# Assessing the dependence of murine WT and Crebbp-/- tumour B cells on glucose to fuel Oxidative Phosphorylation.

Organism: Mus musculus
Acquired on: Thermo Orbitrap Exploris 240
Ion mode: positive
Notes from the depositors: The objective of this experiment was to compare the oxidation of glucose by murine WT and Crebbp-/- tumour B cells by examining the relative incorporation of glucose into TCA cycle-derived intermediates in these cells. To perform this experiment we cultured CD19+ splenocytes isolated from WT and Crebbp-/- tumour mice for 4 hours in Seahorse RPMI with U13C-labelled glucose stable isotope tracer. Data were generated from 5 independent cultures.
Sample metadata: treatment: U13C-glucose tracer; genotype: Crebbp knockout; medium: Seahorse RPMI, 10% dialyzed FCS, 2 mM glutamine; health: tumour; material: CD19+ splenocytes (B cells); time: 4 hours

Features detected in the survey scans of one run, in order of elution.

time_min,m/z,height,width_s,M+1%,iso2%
1.59,192.159,1.1e6,7,-,-
1.59,505.222,9.3e5,4,-,-
1.59,195.123,8.9e5,4,-,-
1.59,380.174,7.5e5,4,-,-
1.59,438.179,5.6e5,3,-,-
1.59,222.113,4.1e5,25,-,-
1.59,410.185,4.0e5,4,-,-
1.59,330.155,3.9e5,5,-,-
1.59,299.160,2.9e5,12,-,-
1.59,302.196,2.8e5,4,-,-
1.59,212.086,2.6e5,23,-,-
1.59,146.118,2.6e5,13,-,-
1.59,113.071,2.4e5,17,-,-
1.59,244.118,2.4e5,8,-,-
1.59,707.428,2.3e5,9,-,-
1.59,585.317,1.9e5,6,-,-
1.59,224.128,1.7e5,14,-,-
1.59,332.288,1.5e5,7,-,-
1.59,226.107,1.5e5,6,-,-
1.61,212.088,9.7e5,6,-,-
1.61,280.121,8.5e5,8,-,-
1.61,110.065,7.4e5,6,-,-
1.61,385.197,5.4e5,7,-,-
1.61,213.092,4.4e5,19,-,-
1.61,186.113,3.5e5,14,-,-
1.61,524.216,3.4e5,6,-,-
1.61,210.112,3.3e5,12,-,-
1.61,396.169,2.9e5,6,-,-
1.61,312.144,2.7e5,7,-,-
1.61,532.721,2.5e5,6,68,-
1.61,198.124,2.4e5,8,-,-
1.61,518.275,2.2e5,8,-,-
1.61,326.160,2.1e5,6,-,-
1.61,659.289,1.7e5,6,-,-
1.61,249.123,1.6e5,10,-,-
1.61,184.091,1.5e5,7,-,-
1.61,258.170,1.3e5,6,-,-
1.61,220.133,1.1e5,24,-,-
1.61,243.134,9.1e4,11,-,-
1.62,151.097,5.9e5,23,-,-
1.62,359.316,4.6e5,23,-,-
1.62,212.083,2.4e5,12,-,-
1.62,447.691,2.3e5,8,-,-
1.62,160.097,2.2e5,25,-,-
1.62,174.055,2.0e5,10,-,-
1.62,421.201,1.9e5,9,-,-
1.62,381.298,1.8e5,7,-,-
1.62,439.211,1.5e5,10,-,-
1.62,200.128,1.4e5,9,-,-
1.62,610.265,1.4e5,7,-,-
1.62,158.081,1.2e5,7,-,-
1.62,798.542,1.0e5,12,-,-
1.64,213.123,7.1e5,22,17,-
1.64,187.108,2.8e5,17,-,-
1.64,212.051,2.4e5,7,-,-
1.64,246.170,2.1e5,7,-,-
1.64,156.081,1.7e5,19,-,-
1.64,401.195,1.4e5,15,-,-
1.64,172.110,1.3e5,13,-,-
1.64,154.086,1.2e5,9,-,-
1.64,128.071,1.2e5,14,-,-
1.65,615.262,4.8e5,9,-,-
1.65,96.064,2.0e5,17,-,-
1.65,215.103,1.8e5,18,-,-
1.65,353.266,1.8e5,6,-,-
1.65,554.734,1.4e5,6,-,-
1.65,291.640,1.2e5,7,-,-
1.65,742.654,1.0e5,6,-,-
1.65,168.113,8.7e4,16,-,-
1.67,235.080,7.1e5,26,-,-
1.67,231.134,5.6e5,18,-,-
1.67,120.066,1.9e5,17,-,-
1.67,386.378,1.9e5,13,-,-
1.67,152.047,1.4e5,25,-,-
1.67,227.139,1.1e5,13,-,-
1.67,188.092,1.1e5,33,-,-
1.67,539.227,1.0e5,12,-,-
1.67,475.705,8.8e4,4,-,-
1.68,276.181,1.0e6,7,15,-
1.68,171.108,1.3e5,10,-,-
1.68,800.653,1.1e5,21,-,-
1.70,382.201,8.1e5,15,21,-
1.70,232.154,6.1e5,6,-,-
1.70,215.094,5.5e5,21,-,-
1.70,212.104,5.4e5,13,-,-
1.70,323.175,3.6e5,16,-,-
1.70,867.341,2.9e5,17,-,-
1.70,168.123,2.1e5,12,-,-
1.70,429.198,1.7e5,9,-,-
1.70,613.246,1.6e5,12,-,-
1.70,223.144,1.3e5,17,-,-
1.70,427.154,1.1e5,17,-,-
1.70,662.572,1.0e5,7,-,-
1.71,250.051,9.6e5,28,-,-
1.71,424.187,7.8e5,17,-,-
1.71,86.060,3.3e5,29,-,-
1.71,144.982,1.5e5,20,-,-
1.71,634.271,1.5e5,17,-,-
1.71,469.705,1.5e5,15,-,-
1.71,193.095,1.2e5,13,-,-
1.71,102.091,1.1e5,11,-,-
1.71,162.076,1.1e5,20,-,-
1.71,116.071,1.0e5,25,-,-
1.71,840.645,9.9e4,12,-,-
1.71,816.646,8.6e4,19,-,-
1.71,136.062,7.6e4,54,-,-
1.71,119.070,7.3e4,6,-,-
1.73,236.073,4.3e5,26,-,-
1.73,128.082,1.7e5,30,-,-
1.73,129.066,1.3e5,19,-,-
1.73,235.077,8.9e4,9,-,-
1.73,136.087,7.6e4,23,-,-
1.74,405.173,1.7e5,17,-,-
1.74,208.133,1.5e5,17,-,-
1.74,868.344,1.3e5,15,-,-
1.74,157.097,1.2e5,21,-,-
1.74,719.912,9.0e4,17,-,-
1.74,492.238,8.8e4,11,-,-
1.74,166.975,7.7e4,18,-,-
1.76,339.621,3.3e5,16,44,-
1.76,613.866,1.6e5,20,-,-
1.76,193.141,1.5e5,18,-,-
1.76,445.667,1.3e5,11,-,-
1.76,245.150,1.2e5,24,-,-
1.76,339.170,9.3e4,11,-,-
1.76,282.279,7.9e4,11,-,-
1.76,146.980,7.6e4,14,-,-
1.76,146.081,7.2e4,22,-,-
1.76,291.069,7.1e4,15,-,-
1.76,72.917,5.4e4,8,-,-
1.77,90.091,6.9e5,47,-,-
1.77,178.123,4.3e5,55,-,-
1.77,425.179,4.0e5,28,-,-
1.77,212.106,3.3e5,13,-,-
1.77,126.103,2.0e5,23,-,-
1.77,316.162,1.9e5,14,-,-
1.77,212.110,1.2e5,12,-,-
1.77,114.055,9.4e4,6,-,-
1.77,236.128,7.6e4,6,-,-
1.77,592.386,7.4e4,6,-,-
1.79,212.053,2.4e5,12,-,-
1.79,461.139,1.8e5,15,-,-
1.79,216.066,1.7e5,20,-,-
1.79,838.560,1.5e5,36,-,-
1.79,425.188,1.1e5,18,-,-
1.79,212.111,9.8e4,5,-,-
1.80,550.709,2.6e5,13,48,-
1.80,102.055,2.6e5,20,-,-
1.80,719.410,1.2e5,12,-,-
1.80,212.034,8.1e4,32,-,-
1.80,76.076,7.4e4,5,-,-
1.82,109.076,1.6e5,20,-,-
1.82,256.059,8.7e4,32,-,-
1.82,173.100,7.6e4,17,-,-
1.82,236.081,7.0e4,18,-,-
1.84,192.138,1.1e6,29,-,-
1.84,185.128,1.1e6,6,17,-
1.84,218.139,3.3e5,18,-,-
1.84,84.621,1.9e5,10,-,-
1.84,702.544,7.8e4,13,-,-
1.84,212.122,7.8e4,6,-,-
1.84,123.040,6.4e4,20,-,-
1.84,200.128,6.1e4,6,-,-
1.84,149.023,6.1e4,21,-,-
1.84,225.148,5.6e4,6,-,-
1.84,198.112,5.4e4,11,-,-
1.85,371.316,2.6e5,51,-,-
1.85,106.086,7.3e4,20,-,-
1.85,237.076,5.5e4,6,-,-
1.87,185.097,9.1e5,12,-,-
1.87,181.026,2.4e5,21,-,-
1.87,840.575,1.3e5,23,51,-
1.87,766.574,5.4e4,4,-,-
1.88,103.087,9.4e5,6,-,-
1.88,172.097,8.3e5,24,-,-
1.88,212.089,7.3e5,17,-,-
1.88,813.659,2.9e5,37,-,-
1.88,388.342,1.2e5,13,-,-
1.88,110.060,9.8e4,28,-,-
1.88,198.052,9.7e4,14,-,-
1.88,117.102,8.4e4,17,-,-
1.88,313.274,5.5e4,14,-,-
1.90,174.112,1.3e5,26,-,-
1.90,219.142,8.3e4,13,-,-
1.90,813.548,7.4e4,27,-,-
1.90,876.560,6.0e4,21,-,-
1.91,400.342,4.9e5,5,22,-
1.91,343.296,4.0e5,5,-,-
1.91,87.400,1.5e5,6,-,-
1.91,510.356,1.3e5,6,-,-
1.91,482.361,1.1e5,6,-,-
1.91,526.378,1.0e5,5,-,-
1.91,380.174,8.5e4,7,-,-
1.91,546.354,7.9e4,6,-,-
1.91,287.233,7.3e4,4,-,-
1.91,246.170,6.7e4,16,-,-
1.91,134.081,6.2e4,31,-,-
1.91,730.575,6.2e4,9,-,-
1.91,253.216,6.1e4,5,-,-
1.91,72.081,5.4e4,10,-,-
1.91,299.258,5.4e4,41,-,-
1.93,839.563,9.5e4,17,-,-
1.93,808.513,8.0e4,33,-,-
1.93,127.087,6.5e4,29,-,-
1.93,226.993,6.2e4,4,-,-
1.94,812.654,3.7e5,32,-,-
1.94,303.114,1.0e5,24,-,-
1.94,240.109,9.2e4,20,-,-
1.94,372.319,7.1e4,45,-,-
1.94,810.527,5.3e4,18,-,-
1.96,74.060,5.9e5,4,-,-
1.96,98.071,4.0e5,5,-,-
1.96,101.071,3.5e5,8,-,-
1.96,472.176,7.8e4,16,-,-
1.97,396.216,1.0e5,29,-,-
1.99,298.097,2.0e5,17,-,-
1.99,170.092,6.9e4,20,-,-
1.99,551.210,5.8e4,9,-,-
2.00,239.106,7.9e5,26,-,-
2.00,788.544,2.4e5,46,-,-
2.00,450.194,1.7e5,24,-,-
2.00,790.559,8.4e4,34,-,-
2.02,262.144,5.3e4,14,-,-
2.03,261.088,1.1e5,26,-,-
2.05,124.059,7.2e4,18,-,-
2.05,202.107,5.6e4,30,-,-
2.06,332.331,4.7e5,21,-,-
2.08,212.089,2.9e5,19,-,-
2.08,340.123,5.3e4,16,-,-
2.10,789.548,1.2e5,50,-,-
2.11,762.529,1.0e5,45,-,-
2.11,814.663,6.8e4,32,-,-
2.16,333.335,1.4e5,20,-,-
2.16,186.222,5.7e4,25,-,-
2.17,304.300,2.2e5,15,-,-
2.19,170.081,9.2e4,19,-,-
2.24,212.090,2.2e5,16,-,-
2.25,227.200,7.2e4,49,-,-
2.28,85.076,7.2e5,4,-,-
2.28,98.071,4.6e5,4,-,-
2.28,101.071,2.3e5,4,-,-
2.30,255.232,8.2e4,121,-,-
2.36,103.087,7.3e5,5,-,-
2.36,74.060,6.2e5,4,-,-
2.36,98.071,5.0e5,5,-,-
2.36,101.071,3.1e5,4,-,-
2.37,272.222,7.2e4,37,-,-
2.37,197.154,5.8e4,39,-,-
2.39,151.123,1.5e5,22,-,-
2.39,332.149,1.3e5,48,-,-
2.39,425.363,9.4e4,53,-,-
2.39,267.195,7.0e4,30,-,-
2.39,328.202,6.8e4,44,-,-
2.40,182.085,1.2e5,17,-,-
2.40,258.153,8.8e4,50,-,-
2.40,241.216,8.5e4,171,-,-
2.40,209.154,8.1e4,35,-,-
2.40,295.227,5.8e4,38,-,-
2.42,332.186,2.2e5,37,-,-
2.42,211.169,7.3e4,61,-,-
2.42,406.222,7.1e4,48,-,-
2.42,277.199,6.2e4,24,-,-
2.44,108.081,6.6e5,4,-,-
2.44,241.180,1.3e5,50,-,-
2.44,612.181,1.2e5,28,-,-
2.44,269.248,9.3e4,54,-,-
2.45,257.165,1.4e5,37,-,-
2.45,312.326,1.4e5,28,-,-
2.45,213.185,6.4e4,38,-,-
2.45,706.593,5.3e4,8,-,-
2.47,137.107,4.2e5,20,-,-
2.47,282.279,1.7e5,13,-,-
2.48,300.290,6.5e5,14,22,-
2.48,228.196,4.7e5,49,-,-
2.48,229.143,7.3e4,23,-,-
2.48,285.185,6.1e4,28,-,-
2.48,791.542,5.7e4,13,-,-
2.50,151.131,2.0e5,17,-,-
2.50,611.185,1.8e5,39,-,-
2.50,538.162,1.5e5,22,-,-
2.50,315.123,1.2e5,63,-,-
2.50,424.363,1.0e5,42,-,-
2.50,161.112,7.6e4,9,-,-
2.50,759.223,7.4e4,21,-,-
2.50,392.207,6.8e4,18,-,-
2.51,161.110,2.4e5,9,-,-
2.51,343.154,1.7e5,57,-,-
2.51,215.128,1.2e5,13,-,-
2.51,783.637,8.0e4,18,59,-
2.51,181.122,6.7e4,55,-,-
2.51,253.180,6.2e4,37,-,-
2.51,271.118,6.0e4,14,-,-
2.51,725.557,5.7e4,22,-,-
2.51,225.185,5.7e4,34,-,-
2.53,336.181,3.7e5,22,-,-
2.53,195.123,3.6e5,15,-,-
2.53,701.560,1.8e5,12,52,-
2.53,394.353,1.7e5,29,-,-
2.53,685.204,1.7e5,35,67,-
2.53,99.055,1.4e5,100,-,-
2.53,232.112,1.2e5,30,-,-
2.53,297.243,1.1e5,123,-,-
2.53,363.192,6.8e4,27,-,-
2.53,195.149,6.7e4,8,-,-
2.53,225.148,6.6e4,38,-,-
2.54,98.071,5.7e5,5,-,-
2.54,101.071,4.5e5,5,-,-
2.54,124.087,4.1e5,7,-,-
2.54,103.087,3.9e5,5,-,-
2.54,243.149,1.9e5,39,-,-
2.54,78.175,1.6e5,13,-,-
2.54,266.233,1.2e5,17,-,-
2.54,360.181,1.2e5,49,-,-
2.54,731.607,9.8e4,13,-,-
2.54,147.095,7.7e4,6,-,-
2.54,238.092,7.7e4,29,-,-
2.54,197.117,7.7e4,15,-,-
2.54,140.082,7.6e4,6,-,-
2.54,478.171,7.1e4,23,-,-
2.54,90.410,6.3e4,19,-,-
2.54,78.287,6.2e4,12,-,-
2.54,148.088,5.3e4,4,-,-
2.56,130.086,5.2e5,7,-,-
2.56,812.674,3.9e5,21,-,-
2.56,269.211,1.4e5,49,-,-
2.56,283.227,8.6e4,40,-,-
2.56,189.139,7.9e4,17,-,-
2.56,251.185,7.1e4,22,-,-
2.56,298.274,7.0e4,11,-,-
2.56,539.163,6.7e4,15,-,-
2.56,116.107,6.6e4,7,-,-
2.56,345.181,5.9e4,15,-,-
2.56,256.175,5.4e4,11,-,-
2.57,123.092,6.5e5,11,-,-
2.57,684.203,2.3e5,50,-,-
2.57,350.327,1.4e5,28,-,-
2.57,239.149,1.2e5,17,-,-
2.57,90.055,1.2e5,7,-,-
2.57,526.432,1.1e5,24,-,-
2.57,280.170,8.1e4,23,-,-
2.57,198.128,8.0e4,17,-,-
2.57,689.560,7.9e4,9,-,-
2.57,570.458,7.6e4,19,-,-
2.57,94.065,6.0e4,7,-,-
2.57,300.253,5.9e4,17,-,-
2.59,313.176,8.0e5,14,18,-
2.59,178.159,4.4e5,22,-,-
2.59,815.691,2.4e5,20,-,-
2.59,174.128,2.3e5,16,-,-
2.59,86.097,1.8e5,24,-,-
2.59,144.982,1.8e5,10,-,-
2.59,151.087,1.7e5,16,-,-
2.59,146.084,1.5e5,13,-,-
2.59,482.405,1.3e5,24,-,-
2.59,104.107,1.3e5,9,-,-
2.59,212.143,9.9e4,27,-,-
2.59,258.206,8.5e4,17,-,-
2.59,225.112,6.4e4,15,-,-
2.59,251.091,6.3e4,37,-,-
2.59,207.113,5.8e4,9,-,-
2.60,257.150,7.1e5,86,-,-
2.60,536.166,7.0e5,20,42,-
2.60,365.207,5.7e5,55,24,-
2.60,249.206,5.3e5,26,16,-
2.60,426.358,5.1e5,5,-,-
2.60,221.170,4.2e5,6,27,-
2.60,240.171,3.1e5,5,-,-
2.60,111.055,3.0e5,7,-,-
2.60,428.374,2.8e5,5,-,-
2.60,110.060,2.4e5,5,-,-
2.60,388.197,2.0e5,11,-,-
2.60,165.102,1.8e5,19,-,-
2.60,438.379,1.6e5,31,-,-
2.60,254.150,1.6e5,6,-,-
2.60,251.103,1.6e5,20,-,-
2.60,170.096,1.5e5,11,-,-
2.60,227.164,1.5e5,25,-,-
2.60,331.202,1.4e5,29,-,-
2.60,212.088,1.4e5,13,-,-
2.60,181.134,1.3e5,12,-,-
2.60,213.149,1.2e5,47,-,-
2.60,272.258,1.1e5,6,-,-
2.60,255.196,1.1e5,76,-,-
2.60,226.159,1.1e5,18,-,-
2.60,380.337,1.0e5,16,-,-
2.60,675.544,9.9e4,13,-,-
2.60,211.133,9.6e4,27,-,-
2.60,195.138,8.8e4,43,-,-
2.60,82.053,8.3e4,35,-,-
2.60,300.202,7.9e4,13,-,-
2.60,408.369,7.9e4,40,-,-
2.60,152.107,7.8e4,4,-,-
2.60,133.076,7.2e4,9,-,-
2.60,512.416,6.6e4,20,-,-
2.60,267.174,5.7e4,29,-,-
2.62,707.428,9.0e5,4,30,-
2.62,244.191,8.3e5,5,-,-
2.62,454.293,8.1e5,4,-,-
2.62,226.180,7.3e5,4,-,-
2.62,735.460,6.4e5,5,40,-
